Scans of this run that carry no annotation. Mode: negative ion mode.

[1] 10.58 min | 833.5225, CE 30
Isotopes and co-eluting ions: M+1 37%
255.2322 <13>
833.5189 <100>

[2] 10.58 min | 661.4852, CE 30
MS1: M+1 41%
255.2331 <100>
661.4808 <11>

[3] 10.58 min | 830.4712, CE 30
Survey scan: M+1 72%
116.9276 <100>
176.0256 <11>

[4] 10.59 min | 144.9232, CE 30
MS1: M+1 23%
100.9333 <100>

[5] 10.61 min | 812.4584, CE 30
776.4444 <100>

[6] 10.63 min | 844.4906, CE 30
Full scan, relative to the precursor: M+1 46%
100.9336 <36>
130.9438 <100>

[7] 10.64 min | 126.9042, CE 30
112.8820 <34>
126.9062 <100>

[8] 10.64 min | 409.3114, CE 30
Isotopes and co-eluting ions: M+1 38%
335.2383 <8>
409.3109 <100>

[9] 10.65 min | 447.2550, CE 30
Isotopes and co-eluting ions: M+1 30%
279.2319 <100>

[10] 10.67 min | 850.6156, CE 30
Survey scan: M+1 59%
803.6218 <45>
814.6409 <100>
850.6100 <65>

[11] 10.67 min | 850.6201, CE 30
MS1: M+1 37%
814.6459 <100>

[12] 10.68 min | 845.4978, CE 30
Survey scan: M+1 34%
100.9335 <74>
130.9435 <100>
186.7165 <19>

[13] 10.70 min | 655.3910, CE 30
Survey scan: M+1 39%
655.3906 <100>

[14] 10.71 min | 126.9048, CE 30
126.9050 <100>

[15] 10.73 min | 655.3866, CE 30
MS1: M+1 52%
655.3896 <100>

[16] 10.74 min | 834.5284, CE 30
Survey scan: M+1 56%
834.5217 <100>

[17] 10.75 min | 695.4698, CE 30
279.2331 <100>

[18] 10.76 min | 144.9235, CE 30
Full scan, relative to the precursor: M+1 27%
100.9336 <100>

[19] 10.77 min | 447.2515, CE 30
279.2342 <100>

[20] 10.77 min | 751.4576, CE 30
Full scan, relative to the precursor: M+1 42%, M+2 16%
255.2322 <50>
277.2176 <100>
683.4692 <38>

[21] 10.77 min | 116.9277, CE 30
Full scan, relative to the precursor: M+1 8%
100.9258 <100>

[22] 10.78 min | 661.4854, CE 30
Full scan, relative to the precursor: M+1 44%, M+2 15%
255.2332 <100>
661.4866 <8>

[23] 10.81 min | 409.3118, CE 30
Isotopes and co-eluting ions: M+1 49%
409.3118 <100>

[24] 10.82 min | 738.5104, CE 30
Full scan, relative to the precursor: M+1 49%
279.2322 <100>
738.5159 <22>

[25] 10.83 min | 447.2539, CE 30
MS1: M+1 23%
247.0090 <13>
279.2327 <100>
298.3321 <8>

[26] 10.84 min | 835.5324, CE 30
510.6773 <11>
835.5314 <100>

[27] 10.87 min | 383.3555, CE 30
337.3495 <100>

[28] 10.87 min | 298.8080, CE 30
126.9041 <100>

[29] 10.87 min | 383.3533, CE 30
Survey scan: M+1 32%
337.3477 <100>

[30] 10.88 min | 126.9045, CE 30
109.8155 <27>
126.9050 <100>

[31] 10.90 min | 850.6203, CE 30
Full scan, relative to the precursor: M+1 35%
814.6396 <100>

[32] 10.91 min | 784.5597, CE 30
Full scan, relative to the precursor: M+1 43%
738.5540 <100>

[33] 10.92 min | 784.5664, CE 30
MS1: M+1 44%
738.5545 <100>

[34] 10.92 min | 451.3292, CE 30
383.3570 <27>
451.3241 <100>

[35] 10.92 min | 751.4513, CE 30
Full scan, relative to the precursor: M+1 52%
255.2335 <20>
277.2168 <100>
683.4658 <64>

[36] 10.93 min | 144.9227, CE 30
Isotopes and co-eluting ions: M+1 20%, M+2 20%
100.9335 <100>

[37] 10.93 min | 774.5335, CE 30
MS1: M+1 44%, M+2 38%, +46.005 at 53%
738.5557 <100>

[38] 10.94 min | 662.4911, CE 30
255.2326 <100>
256.2381 <42>

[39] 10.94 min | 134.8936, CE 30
119.7784 <100>

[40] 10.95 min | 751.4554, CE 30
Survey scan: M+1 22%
255.2338 <44>
277.2166 <100>
683.4694 <92>

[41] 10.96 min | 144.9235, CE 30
100.9332 <100>

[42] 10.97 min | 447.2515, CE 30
279.2323 <100>

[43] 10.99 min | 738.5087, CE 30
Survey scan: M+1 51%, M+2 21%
279.2329 <100>
738.5113 <46>

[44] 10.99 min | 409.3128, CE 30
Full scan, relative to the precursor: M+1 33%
335.2365 <10>
409.3122 <100>

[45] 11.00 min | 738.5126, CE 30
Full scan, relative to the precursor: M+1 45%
279.2324 <100>
738.5144 <36>

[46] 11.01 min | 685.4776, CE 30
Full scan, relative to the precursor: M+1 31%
255.2340 <45>
256.2380 <29>
277.2173 <37>
278.2207 <58>
279.2316 <100>
449.2630 <14>

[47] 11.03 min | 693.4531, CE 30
152.9953 <75>
693.4578 <100>

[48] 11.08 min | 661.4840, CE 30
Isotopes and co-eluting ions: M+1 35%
255.2338 <100>

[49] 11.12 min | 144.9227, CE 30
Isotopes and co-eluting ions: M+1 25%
100.9328 <100>

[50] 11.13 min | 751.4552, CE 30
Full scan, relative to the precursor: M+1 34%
277.2176 <100>
683.4681 <80>

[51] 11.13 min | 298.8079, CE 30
126.9048 <100>

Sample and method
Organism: Ipomoea batatas
MS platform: Shimadzu LCMS-9030
Preparation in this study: Leaves ground in liquid nitrogen, extracted with 80% ice-cold methanol, sonicated, centrifuged, filtered (0.22 µm). Reversed-phase C18 UHPLC, Shimadzu LCMS-9030 qTOF, negative mode.
Method: reversed-phase C18, negative mode, Shimadzu LCMS-9030 qTOF
Extract: 80% methanol
Strain: Atacama
Material: leaves
Data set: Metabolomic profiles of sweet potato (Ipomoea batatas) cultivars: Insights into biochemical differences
